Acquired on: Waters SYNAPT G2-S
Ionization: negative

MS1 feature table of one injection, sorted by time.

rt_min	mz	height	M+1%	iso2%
14.02	458.861	1.7e3	-	-
14.02	452.844	1.6e3	-	-
14.02	146.923	1.6e3	-	-
14.02	206.874	1.6e3	-	-
14.02	472.811	1.6e3	-	-
14.02	278.897	1.5e3	-	-
14.02	189.931	1.5e3	-	-
14.02	102.934	1.5e3	-	-
14.02	314.858	1.4e3	-	-
14.02	194.924	1.4e3	-	-
14.02	520.831	1.4e3	-	-
14.02	254.857	1.1e3	-	-
14.02	394.850	1.0e3	-	-
14.02	392.869	9.6e2	-	-
14.02	278.877	9.6e2	-	-
14.02	544.781	9.4e2	-	-
14.02	114.989	9.4e2	-	-
14.02	348.827	9.2e2	-	-
14.02	328.859	9.2e2	-	-
14.02	476.833	9.1e2	-	-
14.02	234.887	9.0e2	-	-
14.02	224.865	8.5e2	-	-
14.02	606.789	8.2e2	-	-
14.02	145.941	7.9e2	-	-
14.02	474.795	7.9e2	-	-
14.02	454.840	7.8e2	-	-
14.02	275.899	7.8e2	-	-
14.02	104.930	7.5e2	-	-
14.02	412.821	6.2e2	-	-
14.02	280.892	6.1e2	-	-
14.02	478.828	6.1e2	-	-
14.02	256.837	5.4e2	-	-
14.02	578.796	5.4e2	-	-
14.02	148.919	5.2e2	-	-
14.02	434.805	4.9e2	-	-
14.02	178.978	4.7e2	-	-
14.02	148.939	4.6e2	-	-
14.02	624.765	4.4e2	-	-
14.02	650.786	4.3e2	-	-
14.02	257.918	4.2e2	-	-
14.02	670.754	3.9e2	-	-
14.02	422.846	3.7e2	-	-
14.02	478.803	3.7e2	-	-
14.02	168.912	3.6e2	-	-
14.02	492.833	3.5e2	-	-
14.02	416.828	3.4e2	-	-
14.02	296.885	3.2e2	-	-
14.02	440.855	3.2e2	-	-
14.02	362.876	2.9e2	-	-
14.02	424.844	2.8e2	-	-
14.04	342.835	1.4e3	-	-
14.04	588.817	1.3e3	-	-
14.04	270.869	1.2e3	-	-
14.04	338.859	1.0e3	-	-
14.04	526.848	9.3e2	-	-
14.04	308.906	8.7e2	-	-
14.04	590.813	7.8e2	-	-
14.04	280.858	7.1e2	-	-
14.04	564.760	7.1e2	-	-
14.04	524.808	7.0e2	-	-
14.04	326.880	6.7e2	-	-
14.04	278.913	6.5e2	-	-
14.04	544.819	5.8e2	-	-
14.04	310.864	5.7e2	-	-
14.04	294.888	5.5e2	-	-
14.04	528.842	5.2e2	-	-
14.04	118.966	4.9e2	-	-
14.04	132.927	4.7e2	-	-
14.04	656.803	4.6e2	-	-
14.04	310.887	4.5e2	-	-
14.04	674.773	4.2e2	-	-
14.04	450.839	4.1e2	-	-
14.04	339.858	3.9e2	-	-
14.04	546.818	3.6e2	-	-
14.04	536.803	3.3e2	-	-
14.04	180.912	3.2e2	-	-
14.04	276.916	3.2e2	-	-
14.04	256.856	3.2e2	-	-
14.04	264.894	3.1e2	-	-
14.04	574.783	3.0e2	-	-
14.04	534.800	2.6e2	-	-
14.04	151.924	2.5e2	-	-
14.06	146.939	1.2e3	-	-
14.06	102.949	1.2e3	-	-
14.06	276.895	8.4e2	-	-
14.06	522.828	6.1e2	-	-
14.06	226.966	6.0e2	-	-
14.06	86.976	5.6e2	-	-
14.06	196.921	5.5e2	-	-
14.06	592.794	4.3e2	-	-
14.06	340.836	4.1e2	-	-
14.06	546.790	4.0e2	-	-
14.06	614.777	3.3e2	-	-
14.06	460.798	3.2e2	-	-
14.06	518.828	3.0e2	-	-
14.06	436.872	2.9e2	-	-
14.06	323.866	2.8e2	-	-
14.06	294.953	2.5e2	-	-
14.07	372.901	1.6e3	-	-
14.07	570.844	1.3e3	-	-
14.07	502.856	9.9e2	-	-
14.07	178.949	8.0e2	-	-
14.07	102.971	7.3e2	-	-
14.07	506.836	7.2e2	-	-
14.07	456.860	6.9e2	-	-
14.07	638.833	6.2e2	-	-
14.07	454.819	5.7e2	-	-
14.07	586.818	5.7e2	-	-
14.07	522.806	5.7e2	-	-
14.07	164.928	5.4e2	-	-
14.07	450.845	4.9e2	-	-
14.07	278.915	4.8e2	-	-
14.07	524.846	4.6e2	-	-
14.07	330.838	3.9e2	-	-
14.07	200.881	3.6e2	-	-
14.07	598.814	3.5e2	-	-
14.07	532.813	2.8e2	-	-
14.07	160.893	2.5e2	-	-
14.09	444.865	1.6e3	-	-
14.09	308.891	1.4e3	-	-
14.09	508.875	1.3e3	-	-
14.09	392.849	1.2e3	-	-
14.09	376.878	1.0e3	-	-
14.09	354.896	7.6e2	-	-
14.09	528.812	7.0e2	-	-
14.09	576.862	6.7e2	-	-
14.09	428.888	4.0e2	-	-
14.09	445.863	3.7e2	-	-
14.09	664.798	3.5e2	-	-
14.09	696.769	3.1e2	-	-
14.09	550.808	2.9e2	-	-
14.09	780.718	2.7e2	-	-
14.09	414.889	2.5e2	-	-
14.12	224.938	1.2e3	-	-
14.12	512.852	1.1e3	-	-
14.12	292.925	9.6e2	-	-
14.12	580.840	7.6e2	-	-
14.12	644.846	2.7e2	-	-
14.12	162.955	2.7e2	-	-
14.12	148.958	2.7e2	-	-
14.12	712.738	2.5e2	-	-
14.14	446.905	1.4e3	13	-
14.14	514.891	1.1e3	-	-
14.14	518.868	1.0e3	13	-
14.14	360.913	7.1e2	-	-
14.14	102.957	3.3e2	-	-
14.14	211.908	2.5e2	-	-
14.14	536.840	2.4e2	-	-
14.15	582.879	9.0e2	-	-
14.15	586.856	6.5e2	-	-
14.15	178.933	5.5e2	-	-
14.15	308.098	2.9e2	-	-
14.15	582.777	2.8e2	-	-
14.15	340.866	2.5e2	-	-
14.17	339.867	6.3e2	-	-
14.17	218.981	4.9e2	-	-
14.17	352.919	3.2e2	-	-
14.17	716.810	2.8e2	-	-
14.17	468.854	2.6e2	-	-
14.19	450.881	1.2e3	-	-
14.19	654.844	4.4e2	-	-
14.19	102.972	4.0e2	-	-
14.19	420.907	2.8e2	-	-
14.19	254.917	2.7e2	-	-
14.19	317.952	2.7e2	-	-
14.19	167.918	2.5e2	-	-
14.19	596.842	2.4e2	-	-
14.21	520.909	9.5e2	-	-
14.21	175.960	5.8e2	-	-
14.21	648.826	4.2e2	-	-
14.21	476.843	4.0e2	-	-
14.21	650.862	3.0e2	-	-
14.21	718.746	3.0e2	-	-
14.21	397.858	2.9e2	-	-
14.22	452.922	1.2e3	-	-
14.22	382.894	6.9e2	-	-
14.22	588.897	6.5e2	-	-
14.22	255.235	3.6e2	-	-
14.22	368.890	3.0e2	-	-
14.22	392.884	2.9e2	-	-
14.22	162.894	2.4e2	-	-
14.24	314.907	4.0e2	-	-
14.24	456.900	2.9e2	-	-
14.24	426.923	2.6e2	-	-
14.26	384.935	1.6e3	-	-
14.26	298.943	3.8e2	-	-
14.26	154.947	3.8e2	-	-
14.26	748.742	3.4e2	-	-
14.26	157.012	2.8e2	-	-
14.27	428.899	3.7e2	-	-
14.27	132.868	3.1e2	-	-
14.30	664.796	2.9e2	-	-
14.30	210.950	2.4e2	-	-
14.32	602.828	5.9e2	-	-
14.32	245.888	3.8e2	-	-
14.32	482.819	3.6e2	-	-
14.34	420.846	3.7e2	-	-
14.34	666.742	2.8e2	-	-
14.34	395.892	2.5e2	-	-
14.35	134.865	3.7e2	-	-
14.35	260.862	3.4e2	-	-
14.35	506.751	3.2e2	-	-
14.35	310.858	2.9e2	-	-
14.37	644.721	7.5e2	-	-
14.37	560.763	6.1e2	-	-
14.37	463.777	3.6e2	-	-
14.37	592.732	3.3e2	-	-
14.39	394.789	9.6e2	-	-
14.39	578.738	3.3e2	-	-
14.41	250.840	1.0e3	-	-
14.41	540.719	6.3e2	-	-
14.41	409.823	6.0e2	-	-
14.41	608.705	4.8e2	-	-
14.41	492.775	4.2e2	-	-
14.41	338.859	3.6e2	-	-
14.41	196.909	3.3e2	-	-
14.41	574.738	3.2e2	-	-
14.41	790.654	3.0e2	-	-
14.41	246.886	3.0e2	-	-
14.42	462.776	9.2e2	-	-
14.42	338.840	8.1e2	-	-
14.42	222.845	8.1e2	-	-
14.42	341.836	7.2e2	-	-
14.42	388.873	6.8e2	-	-
14.42	276.896	6.3e2	-	-
14.42	362.817	5.4e2	-	-
14.42	460.802	4.2e2	-	-
14.42	722.657	4.0e2	-	-
14.42	418.812	3.8e2	-	-
14.42	390.814	2.5e2	-	-
14.44	476.775	1.4e3	-	-
14.44	576.734	1.3e3	-	-
14.44	336.858	1.1e3	-	-
14.44	308.863	1.1e3	-	-
14.44	206.850	7.6e2	-	-
14.44	538.780	6.0e2	-	-
14.44	408.787	5.8e2	-	-
14.44	698.674	5.0e2	-	-
14.44	424.821	4.2e2	-	-
14.44	308.897	4.2e2	-	-
14.44	478.780	3.7e2	-	-
14.44	638.706	3.6e2	-	-
14.44	322.825	3.5e2	-	-
14.44	364.799	3.1e2	-	-
14.44	292.891	3.0e2	-	-
14.44	326.804	3.0e2	-	-
14.44	608.808	2.8e2	-	-
14.44	259.918	2.5e2	-	-
14.44	744.645	2.5e2	-	-
14.44	379.819	2.4e2	-	-
14.46	508.747	1.1e3	27	37
14.46	430.804	8.2e2	-	-
14.46	312.841	6.3e2	-	-
14.46	540.820	5.5e2	-	-
14.46	292.835	4.1e2	-	-
14.46	238.840	3.9e2	-	-
14.46	432.803	3.5e2	-	-
14.46	398.832	3.5e2	-	-
14.46	568.775	3.3e2	-	-
14.46	310.862	3.1e2	-	-
14.46	264.872	3.1e2	-	-
14.46	598.715	2.6e2	-	-
14.49	472.833	1.0e3	-	-
14.49	218.868	8.2e2	-	-
14.49	712.708	4.8e2	-	-
14.49	560.756	4.0e2	-	-
14.49	470.792	3.4e2	-	-
14.49	545.798	3.1e2	-	-
14.49	330.805	2.7e2	-	-
14.49	174.878	2.5e2	-	-
14.50	296.845	1.1e3	-	-
14.50	406.826	5.1e2	-	-
14.50	474.779	4.5e2	37	-
14.50	486.765	3.3e2	-	-
14.50	413.800	3.3e2	-	-
14.50	266.835	3.2e2	-	-
14.50	424.787	2.7e2	-	-
14.50	412.764	2.7e2	-	-
14.52	577.733	5.1e2	-	-
14.52	307.858	3.7e2	-	-
14.52	614.720	3.3e2	-	-
14.52	475.812	3.3e2	-	-
14.54	196.921	1.4e3	-	-
14.54	440.760	4.8e2	-	-
14.54	646.720	4.1e2	-	-
14.54	295.831	3.9e2	-	-
14.54	578.737	3.6e2	-	-
14.54	654.674	2.8e2	-	-
14.54	395.790	2.7e2	-	-
14.54	614.784	2.4e2	-	-
14.55	410.822	6.4e2	-	-
14.55	372.806	5.8e2	-	-
14.55	339.839	5.4e2	-	-
14.55	273.882	3.8e2	-	-
14.55	706.691	2.8e2	-	-
14.55	193.909	2.5e2	-	-
14.55	345.811	2.5e2	-	-
14.55	396.790	2.4e2	-	-
14.57	398.791	3.6e2	-	-
14.57	113.989	3.1e2	-	-
14.57	330.845	2.8e2	-	-
14.57	575.737	2.6e2	-	-
14.57	592.835	2.5e2	-	-
14.59	399.866	4.3e2	-	-
14.59	477.779	4.3e2	-	-
14.59	722.666	3.5e2	-	-
14.59	676.795	2.7e2	-	-
14.59	268.850	2.7e2	-	-
14.59	514.789	2.5e2	-	-
14.61	344.831	3.3e2	-	-
14.61	327.905	3.3e2	-	-
14.61	264.874	3.2e2	-	-
14.61	542.720	2.9e2	-	-
14.61	364.831	2.7e2	-	-
14.61	360.875	2.6e2	-	-
14.61	478.775	2.5e2	-	-
14.62	342.835	9.4e2	-	-
14.62	566.775	6.8e2	-	-
14.62	524.746	4.2e2	-	-
14.62	146.905	2.4e2	-	-
14.64	500.790	4.3e2	-	-
14.64	630.688	3.8e2	-	-
14.64	608.710	3.1e2	-	-
14.64	744.647	2.7e2	-	-
14.64	424.824	2.6e2	-	-
14.64	420.845	2.6e2	-	-
14.64	600.751	2.5e2	-	-
14.64	682.700	2.5e2	-	-
14.67	676.695	2.8e2	-	-
14.67	260.863	2.7e2	-	-
14.69	252.840	3.5e2	-	-
14.70	466.815	3.2e2	-	-
14.70	478.806	3.2e2	-	-
14.70	546.796	2.8e2	-	-
14.70	413.800	2.7e2	-	-
14.72	332.872	3.1e2	-	-
14.74	274.882	4.2e2	-	-
14.74	474.830	3.5e2	-	-
14.79	666.731	5.0e2	-	-
14.81	766.647	3.1e2	-	-
14.82	680.761	3.0e2	-	-
14.82	196.909	2.6e2	-	-
14.85	684.744	2.9e2	-	-
14.85	616.758	2.8e2	-	-
